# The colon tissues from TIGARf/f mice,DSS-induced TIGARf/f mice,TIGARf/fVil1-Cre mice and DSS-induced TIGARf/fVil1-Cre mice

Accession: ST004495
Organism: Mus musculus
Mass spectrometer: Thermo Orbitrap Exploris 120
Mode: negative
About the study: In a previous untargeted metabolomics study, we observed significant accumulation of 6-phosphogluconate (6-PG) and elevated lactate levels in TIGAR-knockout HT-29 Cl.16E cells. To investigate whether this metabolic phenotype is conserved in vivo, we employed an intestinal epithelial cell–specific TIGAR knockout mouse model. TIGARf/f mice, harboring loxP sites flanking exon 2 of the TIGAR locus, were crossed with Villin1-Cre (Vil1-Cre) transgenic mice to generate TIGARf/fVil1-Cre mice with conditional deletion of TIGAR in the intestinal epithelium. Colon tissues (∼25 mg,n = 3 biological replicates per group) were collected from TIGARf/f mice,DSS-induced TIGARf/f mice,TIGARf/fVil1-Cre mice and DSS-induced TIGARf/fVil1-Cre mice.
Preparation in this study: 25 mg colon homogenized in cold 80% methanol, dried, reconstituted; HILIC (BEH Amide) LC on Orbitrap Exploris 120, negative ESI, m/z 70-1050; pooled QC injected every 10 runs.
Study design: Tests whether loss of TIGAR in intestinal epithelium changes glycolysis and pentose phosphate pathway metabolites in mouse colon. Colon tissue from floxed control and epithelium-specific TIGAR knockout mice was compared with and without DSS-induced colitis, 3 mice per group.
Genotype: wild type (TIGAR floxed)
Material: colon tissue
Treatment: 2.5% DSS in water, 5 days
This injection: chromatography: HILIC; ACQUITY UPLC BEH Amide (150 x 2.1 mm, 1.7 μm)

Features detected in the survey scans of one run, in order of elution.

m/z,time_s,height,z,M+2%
90.010,44,2.7e5,-,-
181.016,44,1.6e5,-,-
527.211,44,4.5e5,1,-
340.004,44,2.3e5,-,-
148.999,44,7.6e5,1,-
489.259,44,5.9e5,1,-
98.949,44,4.6e5,-,-
393.137,44,3.1e5,1,-
187.026,44,2.1e5,-,-
451.179,44,1.8e5,-,-
105.989,45,2.8e5,-,-
100.946,45,1.6e5,-,-
210.994,45,5.5e5,-,-
239.067,45,2.5e5,-,-
211.037,45,2.3e5,-,-
183.031,45,1.4e5,-,-
94.005,46,2.2e5,-,-
395.101,46,2.2e5,-,-
365.033,46,1.2e5,-,-
123.009,46,7.2e5,-,-
348.038,46,3.5e5,-,-
185.010,46,3.2e5,-,-
659.268,46,2.3e5,1,-
285.117,46,2.2e5,-,-
509.331,46,1.9e5,-,-
217.976,46,1.5e5,-,-
202.966,47,8.3e5,-,-
124.002,47,2.4e5,-,-
341.179,47,2.1e5,-,-
465.340,47,1.3e5,-,-
489.277,47,7.6e5,1,-
267.064,47,1.7e5,-,-
351.038,47,1.6e5,-,-
226.037,47,1.3e5,-,-
119.017,48,4.1e5,-,-
115.981,48,5.8e5,-,-
93.009,48,4.4e5,-,-
183.013,48,2.2e5,-,-
204.981,48,1.8e5,-,-
234.983,48,1.4e5,-,-
152.976,48,2.0e5,-,-
393.987,49,2.4e5,-,-
282.135,49,1.9e5,-,-
211.036,49,1.8e5,-,-
525.195,49,1.8e5,-,-
439.285,49,1.6e5,1,-
109.029,49,4.3e5,-,-
200.986,49,3.0e5,-,-
416.153,49,1.9e5,-,-
351.018,50,1.1e6,1,-
518.268,50,1.4e5,-,-
230.997,50,9.9e5,1,-
335.060,50,4.5e5,1,-
215.002,50,3.9e5,-,-
151.040,50,2.0e5,-,-
244.997,50,2.0e5,-,-
462.205,50,1.8e5,-,-
119.050,50,2.6e5,-,-
269.045,50,1.9e5,-,-
184.984,50,1.7e5,-,-
465.340,50,1.4e5,-,-
534.262,50,2.9e5,1,-
408.003,50,1.4e5,-,-
197.020,51,6.5e5,-,-
355.191,51,4.4e5,1,-
295.839,51,2.4e5,-,-
320.036,51,2.3e5,-,-
377.992,51,2.1e5,-,-
503.229,51,1.7e5,-,-
661.439,51,9.9e5,1,12
377.069,51,6.7e5,1,-
245.013,51,5.0e5,1,-
118.981,51,1.7e5,-,-
365.236,51,1.5e5,-,-
365.033,52,3.8e5,-,-
335.023,52,3.0e5,-,-
375.182,52,9.2e5,1,-
187.007,52,6.1e5,-,-
378.156,52,5.2e5,-,-
119.017,52,4.6e5,-,-
419.208,52,1.9e5,-,-
457.185,52,1.8e5,-,-
257.969,52,1.0e6,-,-
137.967,52,2.1e5,-,-
254.994,52,2.0e5,-,-
279.163,52,7.6e5,-,-
79.957,52,6.3e5,-,-
173.991,52,5.4e5,-,-
323.190,52,3.5e5,-,-
558.260,53,8.2e5,1,-
637.288,53,6.9e5,1,-
391.176,53,5.2e5,-,-
457.251,53,3.2e5,-,-
479.320,53,3.2e5,-,-
573.208,53,3.1e5,-,-
571.259,53,2.8e5,-,-
394.151,53,2.3e5,-,-
367.230,53,1.9e5,-,-
511.157,53,1.9e5,-,-
203.087,53,7.7e5,-,-
468.303,53,4.3e5,-,-
429.154,53,4.0e5,-,-
550.281,53,3.2e5,-,-
363.124,53,2.8e5,-,-
323.107,53,2.6e5,-,-
458.257,53,2.4e5,-,-
96.958,53,2.3e5,-,-
643.237,53,1.8e5,-,-
118.322,53,1.7e5,-,-
435.103,53,1.7e5,-,-
146.863,53,1.3e5,-,-
363.017,53,1.1e6,1,-
477.304,53,4.8e5,-,-
641.091,53,4.4e5,1,-
787.190,53,4.0e5,-,-
629.310,53,3.2e5,-,-
677.403,53,2.9e5,1,-
96.960,53,2.6e5,-,-
225.025,53,2.5e5,-,-
937.579,53,2.2e5,-,-
366.099,53,1.9e5,-,-
915.598,54,7.9e5,1,34
224.022,54,6.6e5,-,-
723.178,54,4.9e5,-,-
337.039,54,2.6e5,-,-
790.166,54,2.5e5,-,-
298.145,54,1.6e5,-,-
232.859,54,9.0e5,-,-
659.166,54,5.2e5,-,-
711.288,54,4.1e5,-,-
662.140,54,3.0e5,-,-
180.879,54,2.8e5,-,-
346.177,54,2.6e5,-,-
421.203,54,2.2e5,-,-
461.273,54,1.9e5,-,-
595.154,54,7.3e5,-,-
178.880,54,5.6e5,-,-
367.215,54,3.4e5,-,-
157.901,54,3.0e5,-,-
558.965,54,2.3e5,-,-
297.047,54,2.3e5,-,-
149.010,54,1.7e5,-,-
531.141,54,7.7e5,-,-
472.909,54,6.4e5,-,-
91.022,54,5.8e5,-,-
580.339,54,4.7e5,-,-
530.934,54,4.2e5,-,-
678.297,54,4.1e5,1,-
486.926,54,3.7e5,-,-
510.988,54,3.6e5,-,-
546.947,54,3.5e5,-,-
440.946,54,3.3e5,-,-
512.985,54,3.2e5,-,-
549.922,54,3.2e5,-,-
698.286,54,3.1e5,-,-
544.950,54,3.0e5,-,-
313.079,54,2.7e5,-,-
534.928,54,2.7e5,-,-
484.928,54,2.5e5,-,-
560.962,54,2.5e5,-,-
547.136,54,2.3e5,-,-
580.908,54,2.3e5,-,-
450.967,54,2.3e5,-,-
598.128,54,2.0e5,-,-
563.937,54,2.0e5,-,-
488.922,54,2.0e5,-,-
520.887,54,1.9e5,-,-
514.983,54,1.6e5,-,-
477.027,54,1.6e5,-,-
564.896,54,1.5e5,-,-
561.941,54,1.4e5,-,-
458.894,55,7.5e5,-,-
422.935,55,7.4e5,-,-
475.309,55,7.0e5,1,-
424.933,55,6.7e5,-,-
456.897,55,6.3e5,-,-
496.973,55,5.8e5,-,-
470.913,55,5.4e5,-,-
395.244,55,5.3e5,-,-
484.954,55,5.3e5,-,-
438.948,55,5.2e5,-,-
436.951,55,4.9e5,-,-
498.970,55,4.8e5,-,-
482.957,55,4.7e5,-,-
532.930,55,4.5e5,-,-
460.890,55,4.5e5,-,-
435.203,55,4.5e5,-,-
516.918,55,4.1e5,-,-
426.930,55,3.9e5,-,-
474.907,55,3.5e5,-,-
518.915,55,3.4e5,-,-
487.929,55,3.4e5,-,-
463.011,55,3.2e5,-,-
420.938,55,3.1e5,-,-
501.944,55,3.0e5,-,-
492.855,55,2.8e5,-,-
434.954,55,2.8e5,-,-
448.996,55,2.7e5,-,-
520.911,55,2.6e5,-,-
533.909,55,2.6e5,-,-
454.900,55,2.5e5,-,-
480.960,55,2.5e5,-,-
450.992,55,2.5e5,-,-
506.870,55,2.5e5,-,-
583.884,55,2.4e5,-,-
388.975,55,2.4e5,-,-
486.950,55,2.3e5,-,-
569.867,55,2.3e5,-,-
547.925,55,2.2e5,-,-
537.903,55,2.2e5,-,-
494.851,55,2.2e5,-,-
551.918,55,2.0e5,-,-
513.963,55,2.0e5,-,-
462.888,55,1.9e5,-,-
554.337,55,1.9e5,-,-
515.960,55,1.7e5,-,-
307.122,55,1.6e5,-,-
545.297,55,9.9e5,1,-
408.920,55,6.4e5,-,-
410.917,55,6.2e5,-,-
444.878,55,5.4e5,-,-
442.881,55,5.3e5,-,-
394.904,55,4.9e5,-,-
535.906,55,4.2e5,-,-
233.104,55,3.8e5,-,-
412.914,55,3.6e5,-,-
761.413,55,3.5e5,-,-
470.937,55,3.5e5,-,-
468.941,55,3.5e5,-,-
434.980,55,3.1e5,-,-
338.224,55,2.9e5,-,-
485.931,55,2.7e5,-,-
507.874,55,2.3e5,-,-
523.886,55,2.2e5,-,-
683.305,55,2.1e5,-,-
298.156,55,1.6e5,-,-
459.278,55,1.0e6,-,-
239.060,55,8.6e5,-,-
577.233,55,7.6e5,-,-
407.248,55,7.3e5,-,-
159.085,55,6.7e5,-,-
705.317,55,6.2e5,-,-
159.082,55,5.7e5,-,-
396.902,55,5.2e5,-,-
578.235,55,4.7e5,-,-
777.408,55,4.0e5,-,-
360.943,55,3.8e5,-,-
519.892,55,3.1e5,-,-
163.109,56,9.2e5,-,-
431.247,56,8.2e5,-,-
708.291,56,7.8e5,1,-
179.108,56,7.1e5,-,-
459.230,56,5.7e5,-,-
154.015,56,5.6e5,-,-
110.812,56,5.1e5,-,-
406.021,56,4.8e5,-,-
553.243,56,3.7e5,-,-
521.890,56,3.6e5,-,-
84.009,56,3.2e5,-,-
607.253,56,9.6e5,1,-
162.982,56,8.2e5,-,-
393.249,56,6.8e5,-,-
119.994,56,6.6e5,-,-
449.203,56,5.7e5,-,-
326.221,56,4.9e5,-,-
356.231,56,4.7e5,-,-
376.235,56,3.9e5,-,-
369.205,56,3.2e5,-,-
93.021,56,3.2e5,-,-
411.242,56,2.9e5,-,-
681.270,56,2.5e5,-,-
483.220,56,7.2e5,-,-
165.041,56,5.3e5,-,-
486.252,56,4.4e5,-,-
371.222,56,2.1e5,-,-
820.441,56,9.0e5,-,-
546.220,56,3.6e5,-,-
141.013,56,2.8e5,-,-
457.188,57,1.1e6,1,-
402.232,57,7.1e5,-,-
219.175,57,6.8e5,-,-
401.200,57,5.2e5,-,-
73.029,57,4.4e5,-,-
78.919,57,4.1e5,-,-
297.186,57,3.7e5,-,-
389.200,57,2.4e5,-,-
413.158,57,5.6e5,-,-
313.079,57,5.5e5,-,-
495.173,57,4.2e5,-,-
555.222,57,3.1e5,-,-
213.976,57,3.1e5,-,-
582.241,57,1.1e6,1,-
91.022,57,9.5e5,-,-
283.171,57,8.3e5,-,-
519.245,57,8.2e5,1,-
353.215,57,7.7e5,-,-
279.127,57,5.7e5,-,-
669.278,57,5.3e5,-,-
162.903,57,3.8e5,-,-
653.406,57,3.0e5,-,-
784.491,57,2.9e5,-,-
154.947,57,2.3e5,-,-
469.283,57,7.8e5,1,-
124.999,57,4.7e5,-,-
167.144,57,4.4e5,-,-
699.282,57,3.3e5,-,-
760.492,57,3.0e5,-,-
172.958,57,2.9e5,-,-
284.268,57,2.8e5,-,-
358.946,57,2.4e5,-,-
424.177,58,1.0e6,-,-
611.096,58,6.1e5,-,-
255.021,58,5.8e5,-,-
457.226,58,5.2e5,-,-
475.262,58,4.4e5,-,-
216.880,58,4.1e5,-,-
470.323,58,3.5e5,-,-
790.538,58,3.4e5,-,-
437.177,58,3.2e5,-,-
235.170,58,2.8e5,-,-
89.024,58,2.7e5,-,-
440.151,58,2.2e5,-,-
218.877,58,2.2e5,-,-
580.340,58,7.3e5,-,-
395.244,58,7.0e5,-,-
242.176,58,6.3e5,-,-
415.230,58,4.7e5,-,-
263.165,58,4.3e5,-,-
304.228,58,3.7e5,-,-
745.421,58,3.3e5,-,-
489.278,58,3.1e5,-,-
255.124,58,2.9e5,-,-
478.365,58,2.2e5,-,-
299.006,58,2.1e5,-,-
417.250,58,7.2e5,-,-
738.508,58,5.5e5,1,-
495.380,58,5.2e5,-,-
714.452,58,3.9e5,-,-
298.157,58,2.7e5,-,-
75.292,59,1.1e6,-,-
481.299,59,1.1e6,1,-
217.072,59,1.1e6,-,-
557.406,59,6.4e5,1,-
225.111,59,4.1e5,-,-
445.281,59,3.5e5,-,-
217.878,59,2.9e5,-,-
217.960,59,2.6e5,-,-
285.134,59,1.0e6,-,-
700.436,59,8.8e5,-,-
489.190,59,7.6e5,-,-
401.090,59,7.0e5,-,-
234.150,59,5.8e5,-,-
526.281,59,5.5e5,-,-
410.221,59,5.4e5,-,-
423.161,59,5.2e5,-,-
908.407,59,5.1e5,-,-
91.030,59,4.3e5,-,-
225.025,59,3.6e5,-,-
673.358,59,3.5e5,-,-
571.193,59,3.3e5,-,-
167.878,59,3.2e5,-,-
190.859,59,3.1e5,-,-
305.159,59,2.7e5,-,-
144.866,59,2.7e5,-,-
165.092,59,2.6e5,-,-
687.374,59,2.5e5,-,-
115.040,59,2.3e5,-,-
183.008,59,2.3e5,-,-
170.833,59,2.3e5,-,-
403.215,59,8.4e5,-,-
223.134,59,7.8e5,-,-
183.013,59,6.4e5,-,-
418.105,59,5.7e5,-,-
224.028,59,5.5e5,-,-
171.885,59,4.4e5,-,-
475.237,59,4.0e5,-,-
443.136,59,3.9e5,-,-
169.877,59,3.6e5,-,-
499.358,59,2.5e5,-,-
81.297,59,2.4e5,-,-
248.166,59,9.3e5,-,-
239.128,59,4.7e5,-,-
134.895,59,4.4e5,-,-
513.310,59,3.8e5,-,-
136.999,59,3.6e5,-,-
156.991,59,2.8e5,-,-
194.082,59,2.5e5,-,-
211.947,59,2.2e5,-,-
146.863,59,1.6e5,-,-
716.365,60,5.3e5,1,-
465.322,60,5.1e5,-,-
213.015,60,4.1e5,-,-
197.118,60,3.1e5,-,-
396.146,60,1.1e6,1,-
475.174,60,7.1e5,1,-
244.897,60,5.0e5,1,-
120.032,60,4.8e5,-,-
259.119,60,4.5e5,-,-
413.246,60,4.4e5,-,-
409.145,60,3.4e5,-,-
